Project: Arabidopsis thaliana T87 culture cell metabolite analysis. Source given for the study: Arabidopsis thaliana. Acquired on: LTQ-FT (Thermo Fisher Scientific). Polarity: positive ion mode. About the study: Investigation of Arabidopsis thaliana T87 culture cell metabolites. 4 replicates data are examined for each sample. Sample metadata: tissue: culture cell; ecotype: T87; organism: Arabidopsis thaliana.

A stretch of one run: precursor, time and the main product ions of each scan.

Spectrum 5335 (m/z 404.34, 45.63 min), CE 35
- <10%: 119.16, 121.07, 134.29, 136.25, 149.18, 152.12, 192.13, 196.38, 209.27, 210.15, 236.15, 284.92, 293.16, 342.21, 386.21
- 10-40%: 132.99, 135.12, 341.16
- >40%: 151.07, 191.06

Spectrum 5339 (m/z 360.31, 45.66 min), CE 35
- <10%: 107.03, 119.12, 121.09, 136.20, 149.11, 153.12, 192.03, 209.17, 210.51, 298.29, 342.17
- 10-40%: 135.11, 297.23
- >40%: 191.00

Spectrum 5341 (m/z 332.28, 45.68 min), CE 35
- <10%: 121.13, 135.14, 287.11, 315.20
- >40%: 191.02, 297.08

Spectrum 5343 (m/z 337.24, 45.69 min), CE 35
- <10%: 128.02, 130.10, 205.38, 210.82, 249.09, 268.41, 291.10, 295.67, 319.32, 320.34, 327.05
- 10-40%: 129.09
- >40%: 127.01

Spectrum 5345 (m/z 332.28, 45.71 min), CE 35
- <10%: 121.09, 135.19, 287.11, 314.89
- >40%: 191.01, 297.12

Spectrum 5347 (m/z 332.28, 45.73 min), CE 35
- <10%: 121.25, 135.14, 287.23, 315.04
- >40%: 191.02, 297.13

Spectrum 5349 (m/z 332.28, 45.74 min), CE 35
- <10%: 121.17, 135.09, 287.17
- >40%: 191.03, 297.16

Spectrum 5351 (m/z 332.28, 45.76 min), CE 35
- <10%: 135.21, 149.21, 287.20, 314.53, 315.28
- >40%: 191.00, 297.12

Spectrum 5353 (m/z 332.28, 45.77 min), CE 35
- <10%: 121.17, 135.20, 287.21
- >40%: 191.03, 297.09

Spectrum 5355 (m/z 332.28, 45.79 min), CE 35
- <10%: 121.23, 135.26, 287.19, 314.81
- >40%: 191.05, 297.19

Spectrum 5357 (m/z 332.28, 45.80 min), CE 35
- <10%: 135.15, 287.20, 315.15
- >40%: 191.04, 297.11

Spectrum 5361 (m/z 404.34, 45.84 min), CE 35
- <10%: 119.12, 121.14, 134.16, 136.21, 149.14, 152.02, 153.14, 192.08, 209.17, 253.29, 342.17, 366.86
- 10-40%: 133.07, 135.14, 341.18
- >40%: 151.04, 191.01

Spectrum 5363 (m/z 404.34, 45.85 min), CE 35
- <10%: 119.19, 121.18, 134.18, 136.09, 149.15, 152.06, 153.13, 157.15, 192.02, 209.25, 236.07, 253.41, 285.05, 293.11, 342.35
- 10-40%: 133.02, 135.15, 341.17
- >40%: 151.15, 191.00

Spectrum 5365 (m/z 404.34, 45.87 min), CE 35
- <10%: 119.09, 121.24, 136.18, 149.19, 152.11, 153.14, 192.05, 209.26, 236.42, 253.32, 342.16, 385.93
- 10-40%: 133.05, 135.15, 341.13
- >40%: 151.06, 190.98

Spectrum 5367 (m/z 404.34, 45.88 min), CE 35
- <10%: 119.13, 121.22, 134.14, 136.17, 149.20, 152.12, 192.00, 209.12, 210.25, 285.29, 342.15, 367.01, 386.24
- 10-40%: 133.15, 135.10, 341.11
- >40%: 151.05, 191.03

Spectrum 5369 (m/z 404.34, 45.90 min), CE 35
- <10%: 119.13, 121.11, 134.03, 136.14, 149.18, 152.11, 153.23, 191.93, 196.39, 209.16, 210.13, 253.21, 285.15, 297.15, 342.20, 367.14, 386.35
- 10-40%: 133.07, 135.15, 341.21
- >40%: 151.17, 190.97

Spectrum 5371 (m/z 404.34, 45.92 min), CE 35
- <10%: 119.09, 121.05, 134.08, 136.08, 149.21, 152.19, 153.21, 192.08, 209.19, 253.23, 297.07, 342.22, 386.08
- 10-40%: 132.98, 135.07, 341.17
- >40%: 151.15, 191.02

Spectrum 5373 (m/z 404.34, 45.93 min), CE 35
- <10%: 119.23, 121.25, 134.14, 136.11, 149.23, 152.06, 153.06, 157.15, 191.98, 196.16, 209.29, 210.38, 253.20, 285.17, 297.06, 342.26
- 10-40%: 133.07, 135.21, 341.14
- >40%: 151.06, 191.01

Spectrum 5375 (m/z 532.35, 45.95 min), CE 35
- <10%: 229.11, 243.23, 405.20, 461.40, 479.28, 513.91
- 10-40%: 261.23, 335.39, 514.85
- >40%: 353.16, 497.20

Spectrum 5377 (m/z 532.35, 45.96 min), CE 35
- <10%: 243.23, 261.30, 405.28, 461.28, 479.20, 513.16, 514.12
- 10-40%: 335.27, 514.94
- >40%: 353.16, 497.18

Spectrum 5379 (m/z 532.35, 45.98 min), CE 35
- <10%: 243.23, 461.26, 479.28, 497.86, 514.10
- 10-40%: 261.27, 335.35, 514.86
- >40%: 353.12, 497.23

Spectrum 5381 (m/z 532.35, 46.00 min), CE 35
- <10%: 243.27, 317.36, 405.32, 461.22, 479.22, 513.68
- 10-40%: 261.31, 335.37, 514.82
- >40%: 353.15, 497.15

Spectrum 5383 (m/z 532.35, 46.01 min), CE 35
- <10%: 243.35, 261.13, 461.18, 479.32, 513.84
- 10-40%: 335.24, 514.79
- >40%: 353.22, 497.15

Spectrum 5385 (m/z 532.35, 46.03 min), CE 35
- <10%: 243.29, 261.28, 461.21, 479.28, 514.02
- 10-40%: 335.36, 514.81
- >40%: 353.09, 497.24

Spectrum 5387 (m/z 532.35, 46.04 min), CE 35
- <10%: 243.32, 261.17, 461.35, 479.19, 513.93
- 10-40%: 335.21, 514.85
- >40%: 353.21, 497.20

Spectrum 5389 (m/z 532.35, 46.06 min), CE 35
- <10%: 243.27, 461.38, 479.36, 513.94
- 10-40%: 261.24, 335.28, 514.77
- >40%: 353.24, 497.30

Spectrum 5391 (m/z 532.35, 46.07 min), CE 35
- <10%: 243.32, 261.29, 443.26, 479.28, 513.79
- 10-40%: 335.28, 514.89
- >40%: 353.17, 497.16

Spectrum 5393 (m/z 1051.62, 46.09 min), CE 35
- <10%: 793.54
- 10-40%: 534.62, 535.50
- >40%: 537.32, 791.56, 792.36

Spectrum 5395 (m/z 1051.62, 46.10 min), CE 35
- <10%: 534.27, 535.93
- 10-40%: 534.97, 791.12, 791.74, 792.37
- >40%: 537.31

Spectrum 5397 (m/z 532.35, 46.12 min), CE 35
- <10%: 243.25, 261.28, 461.36, 479.31, 514.05
- 10-40%: 335.24, 514.91
- >40%: 353.19, 497.20
